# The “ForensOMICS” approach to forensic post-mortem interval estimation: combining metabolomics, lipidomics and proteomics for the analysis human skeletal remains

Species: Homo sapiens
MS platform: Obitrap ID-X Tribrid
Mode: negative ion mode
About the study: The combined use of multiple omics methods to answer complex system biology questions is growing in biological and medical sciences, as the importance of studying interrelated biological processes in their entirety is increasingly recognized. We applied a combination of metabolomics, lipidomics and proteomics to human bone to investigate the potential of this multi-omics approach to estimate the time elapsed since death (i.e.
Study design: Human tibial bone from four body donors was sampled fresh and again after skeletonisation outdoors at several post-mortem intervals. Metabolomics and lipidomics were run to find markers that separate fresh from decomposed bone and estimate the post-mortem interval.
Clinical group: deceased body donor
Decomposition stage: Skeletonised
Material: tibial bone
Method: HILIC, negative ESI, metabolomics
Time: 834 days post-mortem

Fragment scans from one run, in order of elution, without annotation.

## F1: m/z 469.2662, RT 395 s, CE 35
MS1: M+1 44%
469.266 = 100
464.749 = 3
423.121 = 7
333.072 = 5
306.896 = 3
286.056 = 7
281.820 = 3
246.063 = 3
210.832 = 3
143.912 = 3
112.985 = 3
84.888 = 3
75.894 = 3

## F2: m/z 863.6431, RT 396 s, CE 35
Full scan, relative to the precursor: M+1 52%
784.596 = 31
773.612 = 100
585.884 = 27
559.483 = 30
534.463 = 28
364.834 = 29
317.837 = 24
296.784 = 29
237.878 = 24
211.918 = 22
206.240 = 21
151.934 = 25
124.038 = 21
123.042 = 24
115.957 = 17

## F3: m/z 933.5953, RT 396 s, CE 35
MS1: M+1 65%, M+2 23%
923.450 = 6
764.313 = 6
682.386 = 7
469.763 = 6
434.409 = 6
320.658 = 6
235.741 = 5
233.193 = 5
186.942 = 6
158.974 = 100
140.879 = 4
115.920 = 63
100.933 = 87
99.926 = 3
98.021 = 3

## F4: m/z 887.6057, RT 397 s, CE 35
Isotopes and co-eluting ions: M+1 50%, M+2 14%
773.615 = 14
691.851 = 12
443.665 = 10
222.930 = 9
140.942 = 8
120.838 = 6
112.985 = 100
100.933 = 6

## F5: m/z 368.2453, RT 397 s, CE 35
324.092 = 100
296.097 = 66
287.239 = 21
260.236 = 22
224.076 = 89
199.045 = 24
183.050 = 21
182.233 = 24
161.140 = 22
85.029 = 27
78.051 = 20

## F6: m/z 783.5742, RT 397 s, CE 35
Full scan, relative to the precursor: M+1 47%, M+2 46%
783.574 = 100
747.598 = 79
737.555 = 23
612.319 = 10
538.458 = 10
508.446 = 64
490.436 = 48
410.991 = 9
198.004 = 7
186.096 = 7
168.113 = 7
130.997 = 6
91.032 = 4
89.120 = 4
86.113 = 4

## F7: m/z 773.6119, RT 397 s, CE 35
773.610 = 5
727.480 = 15
713.557 = 100
595.383 = 18
594.387 = 3
463.287 = 13
462.284 = 8
432.673 = 3
416.008 = 3
258.198 = 3
168.042 = 16
158.974 = 5
125.950 = 2
115.920 = 5
109.948 = 2
103.933 = 2
100.933 = 4

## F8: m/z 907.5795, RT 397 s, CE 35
787.686 = 36
726.556 = 39
610.479 = 41
294.831 = 33
252.005 = 32
191.901 = 43
188.089 = 28
158.974 = 100
135.995 = 24
115.920 = 54
113.844 = 20
100.933 = 52

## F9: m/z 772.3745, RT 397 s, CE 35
730.799 = 11
726.478 = 58
610.349 = 11
594.381 = 100
462.285 = 75
441.537 = 12
375.239 = 12
361.030 = 11
281.917 = 9
225.194 = 10
208.961 = 10
177.978 = 9
158.975 = 28
141.988 = 7
137.919 = 7
135.036 = 8
133.951 = 7
115.920 = 18
109.009 = 6
108.143 = 7
104.854 = 7
100.933 = 22

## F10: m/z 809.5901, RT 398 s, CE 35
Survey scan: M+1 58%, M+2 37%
809.589 = 58
773.613 = 100
730.470 = 2
673.358 = 2
564.472 = 10
534.461 = 43
516.451 = 46
433.377 = 6
425.274 = 6
384.021 = 2
373.714 = 2
364.356 = 5
237.925 = 1
199.180 = 2
198.123 = 1
186.123 = 5
168.113 = 8
130.086 = 10
126.058 = 1
89.956 = 1

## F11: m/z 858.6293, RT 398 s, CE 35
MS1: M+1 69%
799.072 = 13
794.559 = 24
776.552 = 16
773.613 = 100
564.472 = 20
534.462 = 32
516.451 = 45
409.817 = 13
292.080 = 12
237.973 = 11
162.851 = 10
138.895 = 8
131.157 = 10
130.087 = 9
114.850 = 7
108.043 = 8
91.032 = 7

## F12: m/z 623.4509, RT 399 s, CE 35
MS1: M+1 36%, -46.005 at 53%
337.946 = 16
287.923 = 16
277.576 = 17
173.411 = 100
173.401 = 72
159.210 = 14
121.631 = 14
120.827 = 15
90.667 = 17
86.291 = 14

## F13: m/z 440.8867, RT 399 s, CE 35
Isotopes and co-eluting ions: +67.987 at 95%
405.180 = 10
349.752 = 9
304.912 = 77
185.093 = 11
182.001 = 10
174.955 = 100
146.960 = 28
88.057 = 10
68.979 = 10
67.037 = 9

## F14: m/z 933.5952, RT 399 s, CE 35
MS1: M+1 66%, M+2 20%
621.834 = 10
509.820 = 10
379.286 = 11
337.031 = 11
271.323 = 10
158.974 = 100
158.061 = 12
123.966 = 7
115.920 = 74
100.933 = 87

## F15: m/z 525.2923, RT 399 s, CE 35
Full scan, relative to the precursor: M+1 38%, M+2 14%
525.292 = 100
272.040 = 3
152.878 = 1
79.955 = 1

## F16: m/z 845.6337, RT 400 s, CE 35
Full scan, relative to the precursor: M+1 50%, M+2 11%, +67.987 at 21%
800.632 = 100
691.900 = 14
561.479 = 23
560.476 = 13
543.468 = 21
143.166 = 9
137.844 = 10
136.932 = 9
100.933 = 9
95.095 = 6

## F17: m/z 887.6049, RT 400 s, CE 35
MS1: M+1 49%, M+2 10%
597.457 = 22
408.312 = 17
308.218 = 17
308.198 = 19
290.205 = 17
253.891 = 17
231.930 = 18
221.942 = 17
175.090 = 15
158.973 = 17
151.169 = 14
137.847 = 12
132.168 = 12
118.140 = 11
112.985 = 100

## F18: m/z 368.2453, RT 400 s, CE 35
324.092 = 100
296.097 = 66
224.076 = 94
199.045 = 36
178.180 = 20

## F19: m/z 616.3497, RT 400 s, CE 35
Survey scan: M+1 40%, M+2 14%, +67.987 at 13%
571.347 = 83
481.298 = 100
480.295 = 33
462.930 = 8
376.240 = 12
168.164 = 8
137.125 = 7

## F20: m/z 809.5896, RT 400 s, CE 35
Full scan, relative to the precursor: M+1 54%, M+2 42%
809.588 = 75
773.612 = 100
700.775 = 3
564.472 = 13
534.461 = 43
516.451 = 49
454.091 = 3
433.378 = 5
425.274 = 5
403.652 = 3
364.358 = 5
258.063 = 3
233.284 = 3
199.180 = 4
186.123 = 5
168.113 = 8
152.963 = 3
130.127 = 3
130.087 = 6
123.891 = 2
93.877 = 2
89.957 = 2

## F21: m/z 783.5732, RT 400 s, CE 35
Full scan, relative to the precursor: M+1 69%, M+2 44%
783.571 = 100
747.595 = 84
686.221 = 60
647.335 = 82
395.461 = 51
218.250 = 50
109.118 = 29
88.051 = 31

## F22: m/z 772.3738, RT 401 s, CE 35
726.478 = 58
594.381 = 100
462.284 = 66
398.303 = 10
182.107 = 8
158.974 = 30
143.121 = 7
115.920 = 20
100.933 = 32

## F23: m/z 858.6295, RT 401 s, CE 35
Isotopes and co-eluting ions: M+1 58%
794.560 = 57
773.613 = 100
592.400 = 26
534.461 = 62
516.451 = 55
266.013 = 29
165.947 = 25
115.917 = 17

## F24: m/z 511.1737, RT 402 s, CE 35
465.168 = 52
440.962 = 15
333.072 = 100
315.061 = 35
308.054 = 16
306.918 = 29
238.930 = 31
215.754 = 15
180.014 = 13
177.081 = 14
115.090 = 14
112.985 = 29
112.067 = 15
112.063 = 16
103.142 = 19
102.956 = 35
98.135 = 16

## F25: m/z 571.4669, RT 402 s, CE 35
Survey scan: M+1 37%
562.599 = 38
525.329 = 38
393.230 = 100
219.951 = 31
199.783 = 34
166.010 = 28
151.829 = 34

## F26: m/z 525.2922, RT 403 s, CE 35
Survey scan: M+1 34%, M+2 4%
525.292 = 100
272.040 = 2
173.410 = 3
173.401 = 1

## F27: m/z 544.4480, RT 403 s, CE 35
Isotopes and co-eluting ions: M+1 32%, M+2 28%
498.306 = 100
480.296 = 91
426.469 = 8
391.233 = 16
375.237 = 11
192.878 = 8
140.106 = 9
93.962 = 9
90.027 = 9
73.101 = 8

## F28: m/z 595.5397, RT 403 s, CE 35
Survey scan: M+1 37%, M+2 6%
497.759 = 55
364.384 = 60
254.916 = 100
199.233 = 53
88.054 = 48

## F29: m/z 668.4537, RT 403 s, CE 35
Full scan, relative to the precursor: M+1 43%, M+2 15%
545.731 = 11
421.059 = 11
301.937 = 11
209.128 = 11
204.763 = 11
179.956 = 11
158.975 = 91
156.179 = 10
154.076 = 11
115.920 = 62
100.933 = 100
85.948 = 11

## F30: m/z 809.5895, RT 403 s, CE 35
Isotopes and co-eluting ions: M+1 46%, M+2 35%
809.588 = 81
773.613 = 100
710.104 = 7
670.779 = 7
631.313 = 12
609.175 = 7
588.464 = 7
564.472 = 18
534.462 = 46
531.840 = 8
516.451 = 53
429.262 = 7
425.276 = 9
342.242 = 7
330.317 = 8
282.069 = 7
270.217 = 7
257.174 = 7
183.002 = 8
163.163 = 6
158.016 = 6
130.086 = 13

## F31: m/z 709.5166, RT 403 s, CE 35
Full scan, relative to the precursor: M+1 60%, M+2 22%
663.616 = 14
483.335 = 7
450.259 = 6
419.936 = 6
365.805 = 7
358.925 = 7
158.976 = 100
158.153 = 6
122.843 = 6
115.921 = 43
112.985 = 13
100.934 = 96
90.027 = 7

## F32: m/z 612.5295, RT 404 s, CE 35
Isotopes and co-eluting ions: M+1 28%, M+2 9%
480.296 = 100
414.494 = 63
318.243 = 67
198.223 = 56
91.034 = 55

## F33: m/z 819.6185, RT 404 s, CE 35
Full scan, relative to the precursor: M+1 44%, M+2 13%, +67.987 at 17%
773.613 = 100
583.151 = 2
564.472 = 17
534.462 = 37
530.468 = 3
516.451 = 38
493.236 = 2
425.274 = 4
405.308 = 2
364.355 = 3
360.169 = 2
351.808 = 2
243.169 = 3
193.197 = 2
186.123 = 5
185.972 = 2
168.113 = 5
140.071 = 2
130.087 = 4
130.061 = 2
88.921 = 1

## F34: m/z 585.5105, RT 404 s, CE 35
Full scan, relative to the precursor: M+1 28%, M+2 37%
547.754 = 38
450.899 = 35
433.947 = 36
311.101 = 29
239.828 = 33
231.780 = 29
222.167 = 34
169.163 = 27
139.006 = 100
74.888 = 30

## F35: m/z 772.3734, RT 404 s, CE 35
763.203 = 8
726.477 = 52
689.388 = 9
594.382 = 100
587.708 = 8
547.539 = 9
489.322 = 8
462.284 = 53
375.999 = 7
375.238 = 8
339.149 = 8
313.676 = 7
289.798 = 9
257.938 = 6
240.177 = 7
158.975 = 25
115.920 = 15
115.095 = 5
112.033 = 7
104.912 = 5
100.936 = 4
100.933 = 24

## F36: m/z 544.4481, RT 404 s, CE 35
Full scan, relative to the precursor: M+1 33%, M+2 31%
500.305 = 100
482.299 = 75
354.211 = 46
122.153 = 56

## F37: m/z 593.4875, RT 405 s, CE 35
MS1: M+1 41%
547.426 = 100
508.469 = 48
488.789 = 35
465.832 = 44
169.990 = 40
140.003 = 36
120.862 = 35
112.986 = 32
84.009 = 49
83.025 = 33

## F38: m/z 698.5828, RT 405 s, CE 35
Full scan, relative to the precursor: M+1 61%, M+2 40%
653.960 = 15
173.408 = 100
166.362 = 12
165.291 = 13
147.339 = 16
147.330 = 23
147.321 = 35
147.311 = 58
147.302 = 17
147.292 = 16
89.398 = 13
84.652 = 12

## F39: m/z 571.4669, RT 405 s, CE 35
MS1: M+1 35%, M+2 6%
525.331 = 74
507.548 = 51
437.998 = 57
393.235 = 100
369.222 = 52
367.896 = 60
337.148 = 55
224.197 = 50
213.902 = 58
160.136 = 51
127.136 = 50

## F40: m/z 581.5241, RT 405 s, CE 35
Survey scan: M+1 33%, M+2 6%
557.415 = 64
535.517 = 100
506.610 = 63
356.908 = 61
313.062 = 68
302.969 = 65
202.127 = 64
170.020 = 58
97.071 = 56

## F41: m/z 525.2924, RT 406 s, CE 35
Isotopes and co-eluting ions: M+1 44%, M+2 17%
525.293 = 100
318.129 = 1
272.041 = 2
200.940 = 1
194.812 = 1
186.917 = 1
144.114 = 1
139.922 = 1
127.904 = 1
106.893 = 1
86.897 = 1

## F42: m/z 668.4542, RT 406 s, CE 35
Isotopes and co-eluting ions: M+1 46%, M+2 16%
404.841 = 4
250.983 = 4
218.976 = 5
158.975 = 91
115.920 = 46
112.985 = 5
100.933 = 100
84.107 = 4

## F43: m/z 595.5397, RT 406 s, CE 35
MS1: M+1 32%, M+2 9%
526.252 = 57
475.378 = 58
311.921 = 55
118.974 = 52
112.985 = 100
103.097 = 58
93.961 = 56

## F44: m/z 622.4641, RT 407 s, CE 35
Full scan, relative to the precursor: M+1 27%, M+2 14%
576.463 = 25
398.750 = 9
395.294 = 8
380.801 = 9
131.132 = 9
118.876 = 8
112.985 = 100
93.017 = 9

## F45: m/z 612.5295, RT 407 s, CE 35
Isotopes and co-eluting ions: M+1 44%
574.908 = 46
566.513 = 51
480.295 = 100
456.384 = 40
388.764 = 46
256.093 = 43
155.140 = 43
112.985 = 42
107.948 = 58
105.044 = 43

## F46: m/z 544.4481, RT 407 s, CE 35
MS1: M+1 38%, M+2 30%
544.449 = 8
498.306 = 100
480.296 = 65
462.286 = 6
449.793 = 4
442.254 = 5
391.233 = 10
375.239 = 7
364.010 = 5
328.165 = 5
264.044 = 5
261.848 = 5
241.865 = 4
225.923 = 5
220.785 = 5
204.038 = 4
184.042 = 10
156.823 = 4
103.866 = 5

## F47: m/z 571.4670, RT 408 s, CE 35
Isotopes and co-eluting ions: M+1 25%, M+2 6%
525.329 = 100
238.170 = 43
236.121 = 45
227.043 = 43
196.832 = 40
161.166 = 49
90.862 = 44
87.093 = 42

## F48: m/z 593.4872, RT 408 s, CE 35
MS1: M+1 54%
547.424 = 77
441.413 = 100
376.301 = 76
337.401 = 70
305.923 = 71
296.832 = 76
295.228 = 77
84.009 = 86

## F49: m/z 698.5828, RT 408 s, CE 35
543.416 = 79
345.866 = 95
279.224 = 100
273.976 = 75
181.185 = 77

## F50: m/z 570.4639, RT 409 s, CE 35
524.331 = 64
505.791 = 12
453.999 = 12
392.235 = 100
391.233 = 51
352.924 = 12
321.229 = 12
302.201 = 11
225.221 = 14
199.087 = 9
96.043 = 10

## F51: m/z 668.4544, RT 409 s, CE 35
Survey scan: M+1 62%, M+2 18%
542.694 = 18
327.772 = 16
304.376 = 14
158.975 = 100
140.941 = 15
115.920 = 41
112.985 = 18
100.933 = 86

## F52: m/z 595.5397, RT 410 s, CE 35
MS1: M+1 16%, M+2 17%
254.915 = 100
154.182 = 67
119.947 = 68
112.029 = 69
101.047 = 65

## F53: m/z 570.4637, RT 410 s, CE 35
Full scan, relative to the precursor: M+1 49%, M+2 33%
526.335 = 100
480.296 = 75
474.357 = 26
456.887 = 27
164.927 = 33
108.052 = 31
99.012 = 27
91.979 = 28

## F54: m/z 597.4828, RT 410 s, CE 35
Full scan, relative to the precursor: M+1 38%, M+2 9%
520.367 = 100
487.817 = 93
232.174 = 97
120.962 = 79

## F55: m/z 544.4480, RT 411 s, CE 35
498.306 = 100
480.295 = 71
346.952 = 6
255.016 = 6
213.829 = 6
197.025 = 6
184.042 = 7
93.880 = 5

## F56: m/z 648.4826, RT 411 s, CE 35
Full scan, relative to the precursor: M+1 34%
648.491 = 11
612.392 = 22
602.486 = 100
565.564 = 9
481.405 = 11
480.295 = 18
458.128 = 10
330.019 = 9
259.731 = 9
112.985 = 98
88.917 = 8

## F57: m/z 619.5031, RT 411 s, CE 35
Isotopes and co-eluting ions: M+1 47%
573.354 = 87
534.491 = 82
481.301 = 74
84.009 = 100

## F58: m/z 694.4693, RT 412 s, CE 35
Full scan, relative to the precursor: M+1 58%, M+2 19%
630.521 = 6
533.621 = 3
379.774 = 4
297.688 = 3
246.966 = 3
158.974 = 100
115.920 = 52
104.080 = 4
100.933 = 87
86.945 = 3

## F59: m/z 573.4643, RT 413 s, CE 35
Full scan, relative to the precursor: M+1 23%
527.336 = 95
488.374 = 100
373.374 = 87
338.856 = 77
191.777 = 91
144.163 = 73

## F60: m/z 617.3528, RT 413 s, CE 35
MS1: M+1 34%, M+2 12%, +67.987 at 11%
571.512 = 25
571.348 = 75
555.319 = 8
481.298 = 100
480.296 = 26
463.287 = 10
376.239 = 14
159.927 = 6
